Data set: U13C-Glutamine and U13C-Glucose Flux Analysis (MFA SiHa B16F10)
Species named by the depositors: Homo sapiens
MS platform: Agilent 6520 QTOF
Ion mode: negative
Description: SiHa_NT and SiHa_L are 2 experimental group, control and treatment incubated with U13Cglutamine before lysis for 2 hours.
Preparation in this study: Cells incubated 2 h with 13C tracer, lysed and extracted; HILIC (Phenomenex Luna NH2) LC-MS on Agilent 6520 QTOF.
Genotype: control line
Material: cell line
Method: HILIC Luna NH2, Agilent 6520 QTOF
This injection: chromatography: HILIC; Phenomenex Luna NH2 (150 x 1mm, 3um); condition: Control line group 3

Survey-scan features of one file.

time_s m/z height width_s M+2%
931 292.891 2.2e3 32 -
931 254.958 1.4e3 18 -
931 192.068 1.2e3 9 -
932 267.092 3.1e3 13 -
932 235.181 1.2e3 31 -
933 156.950 2.9e3 31 -
933 310.094 2.0e3 6 -
933 247.046 2.0e3 22 -
933 325.166 1.1e3 19 -
934 233.048 1.9e3 11 -
934 186.975 1.1e3 10 -
934 259.122 1.1e3 22 -
935 196.993 1.3e3 28 -
935 243.098 1.2e3 25 -
935 285.046 1.0e3 24 -
936 454.111 2.8e3 29 -
936 233.924 1.6e3 18 -
936 208.070 1.3e3 33 -
937 258.921 1.4e3 22 -
937 310.897 1.3e3 30 -
937 286.912 1.2e3 63 -
937 680.163 1.0e3 7 -
938 351.085 2.7e3 8 -
938 662.156 2.0e3 13 -
938 684.139 1.1e3 14 -
939 356.076 3.6e3 17 -
939 239.060 2.6e3 18 -
940 157.078 3.0e3 17 -
940 311.086 2.5e3 15 -
940 371.048 2.5e3 18 -
940 433.293 1.5e3 34 -
940 409.047 1.4e3 10 -
940 461.040 1.3e3 18 -
941 157.076 3.5e3 16 -
941 667.189 2.2e3 18 -
941 447.271 1.1e3 55 -
942 395.066 1.9e3 14 -
942 273.121 1.8e3 6 -
942 377.057 1.6e3 17 -
942 374.092 1.3e3 9 -
942 216.921 1.1e3 28 -
943 204.913 2.3e3 28 -
943 374.086 1.3e3 11 -
943 689.172 1.1e3 12 -
943 250.074 1.0e3 6 -
944 357.079 2.3e3 12 -
944 198.963 1.2e3 5 -
944 210.919 1.1e3 23 -
944 217.096 1.1e3 12 -
945 271.097 1.5e3 86 -
945 286.909 1.3e3 12 -
945 325.020 1.2e3 4 -
945 585.035 1.0e3 19 -
945 455.108 1.0e3 10 -
946 283.116 1.3e3 13 -
947 174.955 2.8e3 97 -
947 245.112 2.5e3 23 -
947 177.034 1.7e3 14 -
948 588.090 1.5e3 12 -
948 450.172 1.2e3 13 -
948 208.935 1.1e3 26 -
949 203.068 3.4e3 12 -
949 188.058 2.8e3 10 -
949 562.132 1.6e3 12 -
949 309.984 1.5e3 7 -
949 310.098 1.3e3 18 -
950 566.108 3.1e3 13 -
950 293.984 2.0e3 32 -
950 561.074 1.7e3 23 -
950 508.059 1.6e3 17 -
950 145.059 1.5e3 12 -
950 275.105 1.4e3 28 -
950 173.079 1.1e3 28 -
951 253.994 3.5e3 8 -
951 544.126 2.7e3 14 -
951 130.053 1.8e3 11 -
951 302.098 1.4e3 12 -
951 204.053 1.3e3 11 -
951 219.065 1.2e3 9 -
951 159.068 1.2e3 14 -
951 527.160 1.1e3 4 -
951 208.069 1.1e3 20 -
951 408.022 1.0e3 11 -
952 302.102 1.5e3 6 -
952 129.021 1.4e3 8 -
952 157.123 1.2e3 102 -
952 275.099 1.2e3 13 -
952 210.917 1.1e3 11 -
952 251.004 1.1e3 10 -
952 209.023 1.0e3 15 -
953 70.058 2.5e3 20 -
953 409.949 1.7e3 24 -
953 154.087 1.6e3 9 -
953 529.043 1.3e3 21 -
953 190.050 1.3e3 4 -
954 539.093 2.9e3 25 -
954 120.036 1.4e3 23 -
954 880.022 1.4e3 39 -
954 750.127 1.3e3 20 -
954 366.989 1.2e3 25 -
954 371.962 1.1e3 25 -
955 190.012 2.1e3 6 -
955 149.037 1.5e3 16 -
955 387.956 1.2e3 5 -
955 232.143 1.0e3 6 -
956 193.030 3.4e3 13 -
956 405.975 2.2e3 26 -
956 350.029 1.9e3 8 -
956 261.007 1.7e3 16 -
956 129.019 1.2e3 6 -
956 131.033 1.0e3 17 -
957 670.055 1.9e3 17 -
957 68.052 1.4e3 19 -
957 328.993 1.3e3 10 -
957 720.028 1.0e3 17 -
957 521.022 1.0e3 20 -
958 349.979 3.5e3 20 -
958 481.011 3.4e3 20 -
958 198.956 3.3e3 25 -
958 329.989 2.5e3 21 -
958 333.958 1.9e3 21 -
958 909.079 1.9e3 17 -
958 180.910 1.3e3 16 -
958 152.931 1.1e3 48 -
958 345.971 1.1e3 26 -
959 865.116 3.8e3 12 -
959 698.044 2.9e3 17 -
959 887.098 2.8e3 13 -
959 714.025 2.0e3 17 -
959 314.004 1.3e3 10 -
959 843.135 1.3e3 13 -
959 903.071 1.3e3 13 -
959 196.073 1.2e3 10 -
959 158.927 1.2e3 14 -
960 501.029 3.3e3 13 -
960 365.972 2.5e3 19 -
960 524.975 1.4e3 12 -
960 130.059 1.2e3 10 -
960 73.027 1.2e3 21 -
960 445.047 1.1e3 9 -
960 544.995 1.1e3 13 -
960 736.005 1.0e3 16 -
961 444.057 3.5e3 16 -
961 692.036 3.1e3 13 18
961 502.989 3.0e3 22 -
961 176.933 2.3e3 28 -
961 367.948 2.3e3 17 -
961 523.012 2.1e3 15 -
961 925.057 1.4e3 14 -
961 403.053 1.3e3 17 -
961 313.999 1.1e3 9 -
962 309.981 2.3e3 28 -
962 269.981 1.4e3 10 -
962 271.101 1.3e3 17 -
963 314.965 3.0e3 33 -
963 508.993 1.4e3 15 -
963 325.956 1.3e3 9 -
963 190.008 1.2e3 6 -
964 315.969 1.9e3 30 -
964 309.089 1.0e3 6 -
965 317.974 1.5e3 30 -
965 524.967 1.0e3 9 -
966 118.015 3.2e3 25 -
966 116.008 2.0e3 24 -
966 177.038 1.6e3 10 -
966 254.961 1.1e3 19 -
968 238.995 3.7e3 30 -
968 71.015 2.0e3 25 -
968 847.116 1.3e3 17 -
969 237.993 2.4e3 28 -
969 235.992 1.8e3 29 -
969 845.109 1.8e3 14 -
970 308.077 3.6e3 9 -
970 839.090 3.0e3 14 -
970 620.120 1.5e3 6 -
970 241.001 1.3e3 27 -
970 241.142 1.0e3 9 -
970 877.048 1.0e3 14 -
971 174.952 3.2e3 26 -
971 861.074 2.2e3 14 29
971 322.047 1.5e3 25 -
972 239.998 2.5e3 25 -
972 656.057 1.8e3 17 -
972 344.027 1.5e3 16 -
973 804.084 3.1e3 12 -
973 630.059 2.3e3 18 -
973 672.026 1.4e3 18 -
973 883.060 1.0e3 15 -
973 130.087 1.0e3 14 -
974 826.066 1.9e3 14 -
974 494.047 1.5e3 20 -
974 641.097 1.3e3 21 -
974 820.055 1.2e3 14 -
974 147.025 1.2e3 14 -
974 657.075 1.1e3 16 -
975 610.079 3.6e3 24 -
975 635.089 2.9e3 10 -
975 536.067 1.6e3 20 -
975 655.060 1.3e3 13 -
975 842.044 1.2e3 15 -
976 563.067 3.2e3 21 -
976 306.547 2.4e3 25 -
976 666.011 2.0e3 19 -
976 649.044 1.6e3 18 -
976 621.118 1.5e3 21 -
977 305.544 3.1e3 20 -
977 194.934 3.0e3 6 -
977 639.089 1.8e3 18 -
977 177.035 1.4e3 14 -
977 658.073 1.4e3 19 -
977 674.041 1.1e3 18 -
977 405.152 1.0e3 14 -
978 806.989 3.5e3 8 -
978 594.052 3.5e3 19 35
978 579.092 3.0e3 21 -
978 880.021 2.5e3 11 -
978 652.052 2.1e3 19 -
978 120.037 1.9e3 12 -
978 691.984 1.5e3 9 -
978 784.146 1.3e3 16 -
978 348.087 1.2e3 22 -
978 645.030 1.2e3 16 -
979 620.099 2.0e3 18 -
979 248.043 1.8e3 18 -
979 132.030 1.5e3 17 -
979 603.004 1.4e3 18 -
979 653.011 1.2e3 16 -
980 569.073 3.7e3 13 -
980 631.010 3.5e3 14 -
980 255.113 3.5e3 14 -
980 305.045 3.4e3 28 -
980 592.045 2.9e3 18 -
980 156.947 1.9e3 32 -
980 469.044 1.8e3 18 -
980 285.093 1.6e3 16 -
980 485.016 1.4e3 16 -
980 138.982 1.4e3 9 -
980 590.039 1.4e3 20 -
980 597.066 1.3e3 19 -
980 468.127 1.1e3 14 -
981 333.091 3.5e3 14 -
981 664.116 2.6e3 22 -
981 304.059 2.1e3 21 -
981 258.922 2.0e3 22 -
981 247.038 1.8e3 15 -
982 528.061 3.5e3 20 -
982 463.036 2.2e3 24 -
982 316.973 1.9e3 29 -
982 459.040 1.6e3 16 -
982 384.989 1.5e3 23 -
982 282.028 1.2e3 14 -
982 195.998 1.2e3 16 -
983 215.972 2.4e3 7 -
983 529.048 2.3e3 24 -
983 535.038 2.2e3 16 -
983 146.043 1.7e3 17 -
983 150.934 1.5e3 161 -
983 111.020 1.4e3 19 -
983 533.079 1.1e3 21 -
984 171.006 3.0e3 15 -
984 287.538 1.4e3 22 -
984 349.046 1.4e3 12 -
984 389.983 1.4e3 16 -
984 171.066 1.2e3 23 -
984 192.067 1.1e3 11 -
984 218.977 1.0e3 15 -
984 726.019 1.0e3 10 -
985 712.998 2.4e3 15 -
985 706.989 1.5e3 17 -
985 352.857 1.3e3 7 -
985 448.061 1.3e3 25 -
985 669.132 1.2e3 21 -
985 152.932 1.2e3 7 -
985 287.535 1.2e3 14 -
985 312.005 1.1e3 10 -
986 691.017 3.1e3 13 -
986 300.042 1.5e3 7 -
986 271.098 1.2e3 38 -
986 696.033 1.1e3 21 -
986 449.288 1.0e3 25 -
987 176.930 2.2e3 23 -
987 232.013 1.7e3 11 -
987 728.974 1.7e3 14 -
987 253.011 1.4e3 13 -
987 331.973 1.2e3 13 -
988 545.030 2.0e3 15 -
988 388.055 1.6e3 8 -
989 254.966 1.8e3 13 -
989 293.966 1.7e3 12 -
989 253.914 1.7e3 10 -
989 629.054 1.3e3 9 -
990 271.982 1.5e3 7 -
990 431.057 1.4e3 10 -
990 158.934 1.3e3 12 -
990 233.042 1.2e3 10 -
990 196.918 1.2e3 6 -
990 319.039 1.0e3 12 -
991 259.021 3.0e3 22 -
991 254.906 2.7e3 10 -
991 291.023 1.9e3 11 -
992 334.863 3.0e3 20 -
992 215.971 1.9e3 9 -
992 348.905 1.9e3 14 -
992 214.926 1.3e3 19 -
993 236.910 2.4e3 26 -
993 270.932 1.7e3 25 -
993 260.877 1.4e3 12 -
993 308.879 1.2e3 22 -
993 390.831 1.1e3 11 -
994 289.039 1.9e3 20 -
994 238.895 1.8e3 23 -
994 363.009 1.7e3 15 -
994 366.929 1.6e3 11 -
994 287.955 1.2e3 14 -
994 441.995 1.0e3 23 -
995 420.997 2.9e3 13 -
995 290.870 2.5e3 20 -
995 266.941 1.8e3 6 -
995 240.881 1.1e3 19 -
995 290.949 1.0e3 13 -
996 258.920 2.2e3 54 -
996 296.055 1.8e3 15 -
996 188.951 1.7e3 5 -
996 327.055 1.7e3 7 -
996 390.824 1.2e3 4 -
996 483.996 1.1e3 7 -
996 479.981 1.0e3 7 -
997 330.053 3.6e3 17 -
997 482.101 3.4e3 19 21
997 336.895 3.2e3 34 -
997 478.984 2.7e3 9 -
997 444.023 2.5e3 10 -
997 382.986 1.4e3 9 -
997 386.031 1.3e3 11 -
997 264.027 1.3e3 15 -
997 88.989 1.1e3 6 -
997 420.010 1.1e3 14 -
998 406.021 2.1e3 4 -
998 354.045 2.0e3 17 -
998 352.857 1.6e3 18 -
998 166.016 1.5e3 12 -
998 502.001 1.3e3 14 -
998 349.061 1.1e3 15 -
998 442.982 1.0e3 7 -
998 346.835 1.0e3 12 -
999 424.032 2.2e3 14 -
999 331.054 1.6e3 15 -
999 122.026 1.6e3 12 -
999 145.015 1.5e3 9 -
999 350.044 1.5e3 15 -
999 305.050 1.5e3 8 -
999 275.098 1.5e3 4 -
1000 444.018 2.0e3 15 -
1000 233.046 1.2e3 9 -
1001 292.892 3.9e3 51 33
1001 208.935 2.0e3 12 -
1001 327.051 1.8e3 19 -
1001 366.005 1.4e3 7 -
1002 325.030 2.4e3 22 -
1002 247.042 2.0e3 8 -
1002 360.983 1.8e3 18 -
1002 173.077 1.0e3 9 -
1003 344.030 2.3e3 38 -
1003 134.047 1.6e3 16 -
1003 327.044 1.5e3 15 -
1003 208.069 1.2e3 18 -
1003 352.068 1.1e3 17 -
1004 326.041 1.4e3 24 -
1005 345.012 2.9e3 21 -
1005 165.019 2.7e3 14 -
1005 449.286 1.1e3 10 -
1006 210.918 2.9e3 14 -
1006 384.012 2.8e3 16 -
1006 232.062 1.3e3 30 -
1007 121.030 3.1e3 20 -
1007 188.938 2.1e3 8 -
1007 253.020 1.7e3 36 -
1007 360.986 1.6e3 19 -
1007 196.911 1.3e3 14 -
1007 304.064 1.2e3 7 -
1008 177.035 1.5e3 11 -
1008 345.082 1.2e3 14 -
1008 489.287 1.1e3 19 -
1009 234.919 2.0e3 12 -
1010 174.059 1.8e3 15 -
1010 192.069 1.3e3 41 -
1011 247.045 1.9e3 31 -
1011 240.872 1.6e3 8 -
1011 238.880 1.1e3 4 -
1012 366.010 1.4e3 25 -
1012 236.865 1.3e3 10 -
1012 124.007 1.2e3 30 -
1013 233.046 1.5e3 29 -
1013 196.993 1.4e3 19 -
1013 588.074 1.3e3 21 -
1013 193.054 1.3e3 42 -
1013 237.871 1.0e3 10 -
1014 156.948 3.2e3 35 -
1014 310.896 1.9e3 20 -
1014 150.939 1.6e3 35 -
